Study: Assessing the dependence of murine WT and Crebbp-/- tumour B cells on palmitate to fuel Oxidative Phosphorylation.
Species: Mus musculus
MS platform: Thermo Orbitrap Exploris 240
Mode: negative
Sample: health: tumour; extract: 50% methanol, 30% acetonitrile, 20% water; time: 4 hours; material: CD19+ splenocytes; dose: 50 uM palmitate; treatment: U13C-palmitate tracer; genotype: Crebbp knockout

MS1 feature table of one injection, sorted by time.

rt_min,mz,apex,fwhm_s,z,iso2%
1.65,127.051,5.2e4,17,-,-
1.65,103.040,4.7e4,23,-,-
1.65,162.031,4.0e4,20,-,-
1.67,161.046,2.0e5,24,-,-
1.67,380.186,7.4e4,12,-,-
1.67,527.407,6.0e4,8,-,-
1.67,375.170,5.8e4,7,-,-
1.67,358.142,4.3e4,11,-,-
1.68,102.056,2.3e5,28,-,-
1.68,189.077,9.7e4,18,-,-
1.68,79.957,9.4e4,22,-,-
1.68,196.062,5.5e4,11,-,-
1.68,159.030,3.8e4,10,-,-
1.70,580.258,5.7e4,17,-,-
1.70,360.071,4.6e4,8,-,-
1.71,168.050,4.0e5,32,1,-
1.71,133.051,1.3e5,17,-,-
1.71,100.986,1.1e5,65,-,-
1.71,74.994,6.0e4,17,-,-
1.71,239.067,3.9e4,12,-,-
1.73,170.997,6.9e5,21,-,-
1.73,421.168,1.3e5,37,-,-
1.73,632.256,9.1e4,25,-,-
1.73,164.035,8.5e4,19,-,-
1.73,82.961,6.0e4,22,-,-
1.73,116.072,4.6e4,42,-,-
1.74,116.929,2.4e5,4,-,-
1.74,308.057,7.7e4,14,-,-
1.74,172.993,4.1e4,22,-,-
1.74,137.036,4.1e4,40,-,-
1.74,286.010,4.0e4,22,-,-
1.76,206.047,4.5e5,45,1,-
1.76,250.037,1.7e5,42,-,-
1.76,167.054,8.2e4,26,-,-
1.76,191.035,6.5e4,18,-,-
1.77,90.971,1.1e5,19,-,-
1.77,118.051,1.1e5,18,-,-
1.77,378.146,7.6e4,27,-,-
1.77,199.038,5.8e4,10,-,-
1.77,298.047,4.6e4,36,-,-
1.79,355.098,2.4e5,39,-,-
1.79,74.025,1.3e5,9,-,-
1.79,93.001,1.0e5,48,-,-
1.79,272.019,9.0e4,38,-,-
1.79,166.050,6.1e4,23,-,-
1.79,240.022,5.1e4,14,-,-
1.79,379.138,4.8e4,21,-,-
1.79,122.025,4.3e4,54,-,-
1.79,180.058,4.3e4,8,-,-
1.80,312.011,8.4e4,15,-,-
1.80,268.071,7.7e4,18,-,-
1.80,505.151,4.3e4,32,-,-
1.80,305.994,4.0e4,14,-,-
1.84,166.051,5.8e4,5,-,-
1.85,113.036,6.6e4,11,-,-
1.85,90.019,4.0e4,25,-,-
1.87,74.025,1.4e5,6,-,-
1.87,165.058,1.2e5,16,-,-
1.87,75.004,4.5e4,27,-,-
1.87,527.133,4.2e4,30,-,-
1.88,395.090,4.3e4,33,-,-
1.90,255.242,5.6e4,11,-,-
1.90,245.057,4.0e4,27,-,-
1.90,283.274,3.9e4,6,-,-
1.91,556.326,3.7e5,5,1,-
1.93,149.108,4.1e5,5,-,-
1.93,92.022,8.4e4,29,-,-
1.93,255.224,5.2e4,12,-,-
1.94,170.997,5.5e5,21,-,-
1.94,149.001,8.0e4,26,-,-
1.94,97.041,5.0e4,52,-,-
1.94,485.069,4.0e4,32,-,-
1.96,93.035,3.7e5,19,1,-
1.96,166.059,5.3e4,17,-,-
1.97,75.000,9.3e4,4,-,-
1.97,399.124,5.8e4,36,-,-
1.99,80.965,5.9e5,15,-,-
1.99,74.025,1.2e5,20,-,-
1.99,220.179,5.3e4,54,-,-
2.00,172.958,1.6e5,21,-,-
2.00,357.047,1.2e5,17,-,-
2.00,448.179,5.6e4,14,-,-
2.02,77.013,4.9e5,18,-,-
2.02,448.364,1.3e5,18,1,-
2.02,220.062,1.1e5,23,-,-
2.02,122.968,6.0e4,41,-,-
2.03,98.949,2.8e5,3,-,-
2.03,79.957,7.9e4,10,-,-
2.05,73.030,4.6e5,6,1,6
2.05,165.058,1.1e5,5,-,-
2.06,185.112,4.5e4,55,-,-
2.08,176.010,2.4e5,18,-,-
2.08,121.041,5.2e4,39,-,-
2.10,290.029,8.9e4,41,-,-
2.10,149.010,4.2e4,6,-,-
2.11,75.000,1.0e5,5,-,-
2.11,75.017,9.4e4,12,-,-
2.11,168.082,5.2e4,42,-,-
2.11,283.260,4.3e4,11,-,-
2.13,238.095,4.7e4,31,-,-
2.14,129.019,4.8e5,14,-,-
2.14,194.906,7.5e4,36,-,-
2.16,108.996,2.8e5,16,-,-
2.17,298.914,4.7e4,29,-,-
2.19,89.043,6.4e5,168,-,-
2.23,182.964,4.1e5,263,-,-
2.23,470.009,6.1e4,32,-,-
2.23,787.532,4.8e4,47,-,-
2.25,108.996,2.4e5,6,-,-
2.27,100.946,6.9e5,7,-,-
2.27,103.999,2.9e5,111,-,-
2.27,115.030,1.9e5,18,-,-
2.27,392.031,5.1e4,37,-,-
2.28,74.025,1.3e5,21,-,-
2.30,220.936,6.7e4,31,-,-
2.30,179.056,5.3e4,47,-,-
2.31,207.012,1.1e5,9,-,-
2.33,270.252,1.2e5,25,-,-
2.33,295.228,4.8e4,23,-,-
2.34,258.921,8.4e4,31,-,-
2.36,108.996,2.6e5,13,-,-
2.36,87.020,4.4e4,54,-,-
2.36,251.140,4.3e4,19,-,-
2.36,215.165,3.9e4,14,-,-
2.37,73.030,5.2e5,270,-,-
2.37,75.010,2.4e5,7,-,-
2.37,75.011,9.6e4,12,-,-
2.37,410.042,6.5e4,29,-,-
2.37,75.013,6.2e4,21,-,-
2.37,169.060,5.3e4,91,-,-
2.37,82.043,5.1e4,12,-,-
2.37,235.170,4.4e4,52,-,-
2.39,185.155,2.7e5,24,1,-
2.39,225.186,1.1e5,26,-,-
2.39,75.018,4.9e4,6,-,-
2.40,241.217,5.2e5,27,1,-
2.40,205.160,3.8e5,33,-,-
2.40,227.202,3.6e5,26,-,-
2.40,155.044,7.0e4,30,-,-
2.40,159.007,6.9e4,9,-,-
2.40,240.927,6.9e4,26,-,-
2.40,255.197,6.1e4,28,-,-
2.40,309.280,4.6e4,26,-,-
2.40,166.059,4.0e4,13,-,-
2.42,281.249,7.0e5,28,1,-
2.42,189.140,2.4e5,25,-,-
2.42,175.002,1.6e5,7,-,-
2.42,211.170,6.9e4,17,-,-
2.42,311.223,4.7e4,37,-,-
2.42,325.311,4.2e4,25,-,-
2.44,135.971,6.3e5,11,-,-
2.44,94.066,5.7e5,23,1,-
2.44,269.249,4.8e5,24,-,-
2.44,129.092,2.9e5,18,-,-
2.44,199.170,2.9e5,32,1,-
2.44,213.186,2.3e5,25,1,-
2.44,196.025,2.1e5,20,1,-
2.44,141.092,2.1e5,20,-,-
2.44,213.150,1.2e5,26,-,-
2.44,227.165,1.1e5,21,-,-
2.44,299.202,9.7e4,15,-,-
2.44,183.139,8.6e4,26,-,-
2.44,301.217,7.9e4,14,-,-
2.44,189.132,7.7e4,22,-,-
2.44,105.046,6.4e4,21,-,-
2.44,108.009,6.3e4,42,-,-
2.44,760.513,4.2e4,48,-,-
2.44,181.992,4.1e4,10,-,-
2.44,180.078,4.0e4,23,-,-
2.45,171.139,2.5e5,30,-,-
2.45,143.108,2.0e5,24,-,-
2.45,197.155,1.5e5,26,-,-
2.45,165.021,1.5e5,35,-,-
2.45,199.134,1.5e5,27,-,-
2.45,133.077,1.4e5,24,-,-
2.45,177.092,7.9e4,20,-,-
2.45,297.280,7.6e4,28,-,-
2.45,241.181,7.5e4,26,-,-
2.45,330.171,6.8e4,18,-,-
2.45,267.233,6.2e4,30,-,-
2.45,222.041,6.1e4,25,-,-
2.45,299.259,5.2e4,44,-,-
2.45,191.119,5.0e4,23,-,-
2.45,283.228,4.6e4,29,-,-
2.45,197.118,4.1e4,26,-,-
2.47,91.022,5.4e5,249,-,-
2.47,293.176,1.6e5,24,1,-
2.47,203.155,1.1e5,23,-,-
2.47,175.124,9.3e4,27,-,-
2.47,153.992,9.0e4,21,-,-
2.47,137.024,8.5e4,9,-,-
2.47,162.982,8.2e4,26,-,-
2.47,444.199,7.9e4,18,-,-
2.47,82.042,6.0e4,17,-,-
2.47,298.156,5.1e4,17,-,-
2.47,141.021,4.8e4,32,-,-
2.47,83.014,4.1e4,10,-,-
2.48,227.129,8.7e4,20,-,-
2.48,168.059,4.9e4,20,-,-
2.48,136.090,4.3e4,20,-,-
